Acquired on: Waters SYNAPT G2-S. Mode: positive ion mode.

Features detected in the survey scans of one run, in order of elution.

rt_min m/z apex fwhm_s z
2.60 78.978 3.3e2 22 -
2.60 92.992 1.3e2 9 -
2.62 170.973 6.8e2 5 -
2.62 114.959 4.0e2 8 -
2.62 186.937 1.9e2 10 -
2.62 142.983 9.6e1 11 -
2.64 280.093 2.7e2 10 -
2.64 88.975 2.1e2 14 -
2.64 154.976 2.1e2 4 -
2.65 136.915 2.9e2 17 -
2.65 86.011 1.9e2 15 -
2.67 105.028 2.9e2 8 -
2.67 168.949 2.4e2 31 -
2.67 194.949 2.4e2 6 -
2.67 133.920 2.3e2 14 -
2.67 250.118 2.0e2 8 -
2.67 135.037 1.4e2 8 -
2.69 138.965 4.2e2 14 -
2.69 130.002 2.6e2 13 -
2.69 172.128 2.2e2 27 -
2.70 112.963 4.0e2 14 -
2.70 170.091 3.8e2 25 -
2.70 192.936 3.6e2 9 -
2.70 209.924 2.1e2 20 -
2.70 298.879 1.5e2 15 -
2.72 102.006 5.8e2 12 -
2.72 177.943 3.1e2 40 -
2.72 119.082 2.4e2 12 -
2.72 145.949 1.8e2 8 -
2.72 114.954 1.7e2 10 -
2.77 124.950 1.6e2 21 -
2.77 232.942 1.4e2 10 -
2.78 149.017 6.0e2 8 -
2.78 156.037 5.8e2 14 -
2.78 177.123 4.4e2 12 -
2.78 246.860 3.8e2 10 -
2.78 284.237 3.2e2 10 -
2.78 219.932 2.0e2 13 -
2.78 268.908 1.9e2 10 -
2.78 218.936 1.6e2 15 -
